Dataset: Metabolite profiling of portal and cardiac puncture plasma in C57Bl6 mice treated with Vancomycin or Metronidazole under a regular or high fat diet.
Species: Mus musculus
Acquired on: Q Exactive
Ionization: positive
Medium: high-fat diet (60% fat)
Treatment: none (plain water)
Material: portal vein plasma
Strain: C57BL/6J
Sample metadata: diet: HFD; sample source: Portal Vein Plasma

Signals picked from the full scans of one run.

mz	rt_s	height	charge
271.152	110	1.5e7	1
350.251	110	3.5e6	-
264.179	110	3.4e6	1
295.149	111	5.9e6	1
288.178	111	4.4e6	1
273.168	111	2.1e8	1
255.157	111	3.4e7	1
290.194	111	1.8e7	1
318.225	111	8.1e6	1
387.178	111	3.2e6	1
478.194	111	2.7e6	1
301.199	111	2.1e7	1
188.127	111	3.0e6	1
319.209	112	9.0e6	1
215.127	112	9.2e6	1
233.137	112	5.3e6	1
259.152	112	7.4e7	1
241.142	112	1.4e7	1
276.179	112	6.8e6	1
460.213	112	5.0e6	1
374.140	112	4.2e6	-
173.080	112	3.8e6	1
155.069	112	3.5e6	1
216.122	113	2.4e7	1
199.096	113	1.8e7	1
265.002	113	1.7e7	1
327.175	113	3.5e6	1
287.183	113	1.2e8	1
201.111	113	5.9e6	1
159.064	113	5.3e6	1
322.220	113	4.9e6	1
202.106	113	7.1e7	1
305.194	113	1.1e7	1
185.080	113	1.0e7	1
245.137	114	1.2e8	1
262.163	114	1.7e7	1
243.121	114	6.8e6	1
225.111	114	6.8e6	1
260.148	114	4.2e6	1
315.132	114	3.8e6	1
227.126	114	6.9e7	1
151.075	114	3.3e7	1
141.090	114	7.0e6	1
187.095	115	1.3e8	1
169.085	115	6.7e7	1
204.122	115	3.6e7	1
123.080	115	2.7e7	1
291.178	115	5.0e6	1
308.204	115	3.7e6	1
213.111	115	4.4e7	1
230.137	115	1.4e7	1
195.101	115	3.9e6	1
231.121	115	2.4e7	1
277.163	115	3.0e6	1
217.106	115	1.1e7	1
199.045	115	8.4e6	1
480.275	115	3.2e6	1
389.151	115	2.8e6	1
686.464	116	4.2e7	1
372.125	116	2.3e7	1
228.194	116	1.9e7	1
498.286	116	3.8e6	1
402.085	116	2.8e6	1
214.179	116	3.4e6	1
188.066	118	1.8e7	-
156.039	118	6.5e6	-
74.096	121	4.4e6	1
372.125	137	2.9e6	1
301.116	138	3.1e6	1
228.194	139	4.7e7	1
214.179	139	1.3e7	1
244.189	139	5.0e6	1
226.179	139	3.7e6	1
207.158	139	3.4e6	1
363.217	139	4.0e6	1
615.428	140	3.0e6	1
231.071	140	6.1e7	1
188.066	140	3.5e7	1
199.045	140	1.1e7	1
156.039	140	9.8e6	1
274.076	141	4.0e6	1
287.194	150	6.9e6	-
194.080	165	3.3e6	1
247.106	170	3.5e6	1
127.050	170	3.3e6	1
220.117	177	6.6e6	1
113.034	183	1.3e7	-
245.075	183	3.9e6	-
686.464	192	1.3e7	-
687.467	193	5.3e6	-
616.172	201	1.6e7	1
669.175	201	1.1e7	1
124.086	203	3.7e6	-
159.050	217	1.1e7	1
116.045	217	2.8e6	1
124.058	221	2.8e6	-
123.055	224	5.1e7	1
153.040	228	5.1e6	-
151.096	235	3.5e6	-
250.092	244	2.5e7	-
90.054	244	4.3e6	-
251.095	245	2.8e6	-
90.054	245	1.3e7	-
133.060	250	1.0e8	1
115.050	250	6.2e7	-
90.054	250	1.8e7	1
134.063	250	5.3e6	1
90.054	251	1.5e7	-
475.834	251	1.0e7	1
473.836	251	3.3e6	-
479.830	251	3.1e6	1
141.017	255	5.9e6	1
195.122	256	8.0e6	-
245.075	256	6.3e6	-
169.035	257	2.9e6	-
169.035	259	6.4e6	-
153.065	259	8.0e6	1
169.035	262	8.0e6	-
74.096	273	3.2e6	-
74.096	278	3.4e6	-
244.062	279	2.9e6	1
516.296	281	4.6e6	1
81.017	281	4.3e6	-
126.021	281	4.2e6	1
464.280	281	3.6e6	1
480.275	281	1.4e7	1
533.322	281	1.1e7	1
498.285	281	5.5e6	1
168.031	281	3.7e6	1
79.021	281	9.3e8	-
74.096	281	5.2e6	1
157.034	282	2.8e7	-
81.016	282	8.6e7	-
79.021	283	2.3e9	-
80.020	284	2.4e7	-
81.025	284	5.5e6	-
79.021	284	3.2e9	-
120.047	285	4.7e6	-
81.016	286	1.8e8	1
80.020	286	2.9e7	-
79.021	286	3.5e9	1
157.034	286	3.0e8	1
158.034	287	5.0e6	-
516.296	288	3.8e6	1
480.274	288	2.9e6	1
79.021	289	3.3e9	-
79.021	289	3.0e9	1
81.016	290	1.7e8	-
159.030	290	2.0e7	-
79.021	291	3.0e9	-
137.045	292	2.7e7	-
80.020	292	2.0e7	-
159.027	293	2.9e6	-
79.021	294	2.0e9	-
137.045	294	3.3e7	-
81.025	294	4.7e6	-
137.045	295	3.3e7	-
81.016	296	6.7e7	-
79.021	297	1.4e9	-
533.323	297	1.6e7	1
498.285	297	4.3e6	1
516.296	297	4.8e6	1
480.275	297	4.3e6	1
462.264	297	3.6e6	1
198.096	298	3.4e7	1
180.086	298	1.4e7	-
81.016	298	4.0e7	-
79.021	299	7.0e8	-
145.049	299	3.9e6	1
203.051	299	2.6e7	1
85.028	299	3.6e6	1
153.065	300	3.8e7	1
154.049	300	3.0e6	-
79.021	301	5.0e8	-
627.529	301	2.3e7	1
79.021	302	4.5e8	-
79.021	303	4.3e8	-
81.017	303	1.9e7	-
599.499	303	2.8e6	1
79.021	306	3.1e8	1
79.021	307	2.7e8	-
79.021	310	2.0e8	-
79.021	311	1.9e8	-
79.021	312	1.8e8	-
79.021	314	1.5e8	-
79.021	314	1.5e8	1
81.017	316	6.2e6	-
79.021	317	1.2e8	-
74.096	318	2.9e6	-
79.021	321	1.0e8	-
74.096	325	3.0e6	-
244.077	327	4.6e6	1
81.017	327	3.9e6	-
79.021	328	7.9e7	1
79.021	329	6.5e7	-
776.552	330	5.7e6	1
79.021	331	5.7e7	-
752.552	331	3.6e6	1
748.520	332	5.5e6	1
79.021	333	5.3e7	1
778.567	334	3.9e6	1
766.530	334	3.2e6	1
326.375	334	2.1e7	1
768.546	334	5.7e6	1
764.515	335	8.7e6	1
740.516	337	3.7e6	1
360.360	337	5.4e6	1
298.344	338	6.3e6	1
79.021	338	4.9e7	1
744.548	339	3.1e6	1
332.328	339	2.4e7	1
74.096	340	2.8e6	-
74.096	341	2.9e6	-
304.297	343	4.8e6	1
79.021	343	4.4e7	-
74.096	345	3.4e6	-
79.021	347	4.1e7	-
494.209	349	1.0e7	1
130.158	349	2.8e6	-
79.021	349	3.8e7	1
130.158	351	3.2e6	-
79.021	351	3.6e7	-
79.021	352	3.5e7	1
166.071	352	2.7e6	1
74.096	352	4.0e6	-
130.158	352	3.4e6	-
79.021	353	3.4e7	-
130.158	354	3.3e6	-
79.021	355	3.3e7	-
130.158	355	3.6e6	-
79.021	356	3.3e7	-
214.252	357	6.7e7	1
309.055	358	3.1e6	1
74.096	359	4.5e6	-
130.158	359	3.3e6	-
487.175	360	3.7e6	1
79.021	360	2.9e7	-
74.096	360	4.2e6	-
244.091	361	5.5e6	1
112.050	361	4.5e6	1
79.021	362	2.8e7	-
266.073	362	3.9e6	1
217.153	362	2.7e6	1
387.081	363	8.3e7	1
130.158	364	1.1e8	1
131.162	364	9.5e6	1
203.138	366	9.4e6	1
79.021	367	2.4e7	-
112.050	367	4.7e6	1
455.185	367	4.0e6	1
74.096	370	5.3e6	-
79.021	370	2.0e7	-
150.057	372	2.8e6	-
104.060	372	5.4e6	1
543.236	372	3.4e6	1
245.074	374	1.4e8	1
103.053	374	3.5e6	-
121.087	374	4.5e6	-
417.128	374	3.0e6	-
204.048	374	5.6e9	1
187.021	374	8.0e7	1
104.061	374	1.5e7	1
103.053	374	4.6e6	1
167.015	374	4.2e6	-
228.047	375	2.9e7	1
222.058	375	6.4e6	-
148.003	375	4.9e6	-
329.061	376	1.3e8	1
230.083	376	3.1e6	-
579.089	376	5.0e6	-
704.101	376	3.8e6	-
454.075	376	2.8e6	-
128.017	376	8.4e6	-
501.063	377	3.9e6	1
126.021	378	2.6e8	1
251.035	378	3.7e7	1
376.048	378	2.7e6	-
135.080	378	7.3e6	-
79.021	378	1.8e7	-
526.290	378	5.3e6	1
167.048	378	3.2e6	-
148.003	379	8.5e6	1
152.106	379	3.7e6	1
135.080	379	9.8e6	1
79.021	380	1.9e7	-
502.290	380	4.5e6	1
216.067	381	5.2e6	1
74.096	381	6.3e6	-
160.075	383	6.9e6	1
177.101	384	3.7e6	1
79.021	384	1.6e7	-
243.078	384	1.1e7	1
482.321	384	9.1e6	1
202.052	385	1.7e8	1
403.096	385	8.3e6	1
185.026	385	5.7e6	1
79.021	385	1.6e7	-
413.284	385	1.9e7	1
480.306	385	3.0e6	1
74.096	386	5.6e6	-
397.289	387	4.9e6	1
454.290	388	8.3e6	1
309.178	389	1.5e8	1
331.160	389	8.3e6	1
74.096	390	4.9e6	-
427.300	390	1.3e8	1
74.096	392	6.2e6	1
79.021	394	1.1e7	-
74.096	394	5.8e6	-
445.310	394	1.3e7	1
136.047	394	3.3e6	-
79.021	394	1.0e7	-
114.066	395	4.9e7	1
354.182	395	3.7e6	1
796.576	399	2.8e6	1
205.096	399	2.2e7	1
188.069	399	1.0e7	1
86.950	399	4.3e6	-
86.950	400	6.8e6	-
86.948	400	5.0e6	-
782.562	400	1.8e8	1
87.061	400	3.2e6	-
780.547	400	4.4e6	1
768.583	401	2.9e6	1
784.575	402	5.3e7	1
786.593	402	2.0e8	1
87.397	402	7.4e6	-
87.509	402	3.6e6	-
87.396	402	5.5e6	-
87.398	403	7.3e6	-
429.316	403	2.9e6	1
84.282	403	3.5e6	-
772.578	403	4.3e6	1
757.550	404	3.1e6	-
84.283	404	7.7e6	-
756.547	405	6.4e6	-
84.393	405	3.7e6	-
84.282	405	8.2e6	-
758.562	405	2.9e8	1
84.283	405	1.1e7	-
84.395	406	5.1e6	-
74.096	406	3.2e6	-
762.587	407	1.1e7	1
79.021	407	1.2e7	1
732.548	407	7.0e6	1
746.600	407	3.9e6	1
734.564	408	3.2e7	1
74.096	409	7.0e6	-
167.089	409	3.4e6	-
79.021	410	7.8e6	-
79.021	410	7.8e6	-
166.085	411	7.2e7	1
120.080	411	1.6e7	1
128.130	411	4.5e6	-
74.096	412	9.7e6	-
173.129	412	3.5e6	-
174.136	412	3.6e7	1
79.021	412	7.5e6	1
128.130	412	5.4e6	1
74.096	413	1.0e7	1
79.021	414	7.2e6	-
74.096	414	1.1e7	-
74.096	414	1.2e7	-
182.080	419	1.5e7	1
341.288	419	3.4e6	1
171.148	419	4.1e8	1
193.130	419	9.9e7	1
363.270	419	2.5e7	1
172.146	419	3.1e6	1
72.080	419	2.8e6	1
79.021	419	7.6e6	-
74.096	420	1.0e7	-
74.096	422	1.2e7	-
74.096	423	1.3e7	-
79.021	423	7.0e6	-
79.021	424	6.7e6	-
79.021	425	6.9e6	-
86.096	425	1.3e7	1
86.096	426	1.7e7	1
176.065	426	4.3e6	1
132.101	426	1.0e8	1
133.104	428	5.8e6	-
74.096	428	1.6e7	1
74.096	429	1.7e7	1
79.021	429	6.2e6	-
150.057	429	5.6e6	-
74.096	429	1.6e7	1
785.646	430	6.9e6	1
150.057	431	1.2e7	1
284.242	432	4.5e6	1
133.104	432	2.9e6	-
79.021	433	5.7e6	-
759.630	433	3.8e6	1
787.661	434	6.1e6	1
176.065	434	3.4e6	1
132.101	434	6.3e7	1
86.096	434	1.3e7	1
729.584	434	2.7e6	1
731.600	435	5.0e6	-
133.104	435	3.8e6	-
